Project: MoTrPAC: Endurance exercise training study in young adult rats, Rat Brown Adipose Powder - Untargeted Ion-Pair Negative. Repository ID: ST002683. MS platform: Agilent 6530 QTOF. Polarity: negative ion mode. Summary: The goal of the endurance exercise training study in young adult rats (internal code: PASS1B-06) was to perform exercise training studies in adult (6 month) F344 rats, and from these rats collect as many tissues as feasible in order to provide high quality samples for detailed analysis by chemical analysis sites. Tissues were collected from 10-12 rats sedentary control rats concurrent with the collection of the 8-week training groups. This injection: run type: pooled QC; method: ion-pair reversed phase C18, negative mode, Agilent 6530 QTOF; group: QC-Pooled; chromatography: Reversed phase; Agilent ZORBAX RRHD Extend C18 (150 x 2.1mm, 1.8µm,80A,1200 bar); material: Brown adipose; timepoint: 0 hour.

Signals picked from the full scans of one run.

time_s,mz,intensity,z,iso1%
684,1193.625,3.3e3,2,93
684,1182.633,2.7e3,2,115
684,889.027,1.7e3,-,-
686,1064.999,6.0e3,1,28
686,1149.978,2.9e3,-,-
687,399.321,4.0e3,1,35
688,402.296,4.0e3,-,-
688,339.300,2.2e3,-,-
688,415.210,1.9e3,-,-
689,1191.991,2.4e3,1,35
689,549.167,2.2e3,-,-
689,634.928,1.8e3,-,-
690,937.058,7.0e3,1,32
690,915.075,5.7e3,1,47
690,1022.036,3.9e3,1,33
690,1107.013,2.8e3,1,39
690,432.181,2.1e3,-,-
691,366.265,7.1e3,1,19
691,852.093,6.2e3,1,30
691,1055.348,2.6e3,1,45
692,369.240,2.0e3,-,-
693,346.056,1.8e3,-,-
694,818.012,4.5e3,2,56
695,866.158,3.9e3,1,36
695,637.286,2.0e3,-,-
698,560.590,2.1e3,2,50
699,1144.170,5.2e3,1,46
700,1166.153,2.7e3,1,31
701,477.185,4.3e3,1,33
701,168.989,4.0e3,-,-
701,343.259,1.9e3,-,-
702,357.312,2.8e3,-,-
704,784.149,6.2e3,1,40
705,1104.177,1.7e3,1,48
707,201.023,7.8e3,1,12
707,485.333,2.5e3,1,31
707,756.183,2.3e3,1,51
709,725.116,6.2e3,2,79
710,339.302,7.9e3,1,25
711,822.133,3.2e3,1,36
711,259.001,1.8e3,-,-
715,244.985,3.6e3,-,-
715,180.990,1.7e3,-,-
717,343.260,3.0e3,1,29
719,1081.720,2.9e3,-,-
720,357.312,2.5e3,1,31
721,486.876,5.6e3,-,-
721,656.831,4.8e3,-,-
721,826.786,4.5e3,-,-
721,911.765,4.0e3,-,-
721,996.743,3.4e3,-,-
721,116.928,1.8e3,-,-
721,880.177,1.7e3,-,-
722,741.809,4.8e3,-,-
723,571.853,5.1e3,-,-
723,401.898,4.4e3,-,-
723,1166.698,2.2e3,-,-
724,143.991,2.6e3,-,-
725,1160.680,2.0e3,-,-
727,565.837,3.7e3,-,-
727,984.709,1.9e3,-,-
727,465.989,1.9e3,-,-
728,217.003,4.8e3,-,-
728,432.271,4.7e3,1,32
728,299.007,3.2e3,-,-
728,222.952,3.1e3,-,-
728,383.984,2.4e3,-,-
728,463.015,2.3e3,-,-
728,456.997,1.9e3,-,-
728,301.981,1.8e3,-,-
729,395.882,5.0e3,-,-
729,219.978,4.6e3,-,-
729,858.131,4.5e3,1,40
729,381.010,3.2e3,-,-
729,814.752,2.3e3,-,-
729,943.106,1.8e3,-,-
730,480.859,3.0e3,-,-
730,644.797,2.6e3,-,-
730,729.775,2.6e3,-,-
730,889.060,2.0e3,1,30
730,937.092,1.7e3,-,-
731,374.994,2.3e3,-,-
731,474.842,2.0e3,-,-
731,559.819,1.8e3,-,-
732,310.904,4.0e3,-,-
732,899.729,1.8e3,-,-
735,389.241,3.0e3,-,-
736,848.148,2.3e3,1,50
737,430.328,2.7e3,1,38
738,735.792,3.7e3,-,-
738,650.815,3.7e3,-,-
739,820.770,3.5e3,-,-
742,905.747,2.7e3,-,-
742,210.150,2.3e3,-,-
743,343.260,1.8e3,-,-
744,408.055,2.7e3,-,-
744,990.725,2.6e3,-,-
746,918.108,2.0e3,-,-
747,872.147,3.2e3,1,29
747,1094.083,2.4e3,1,27
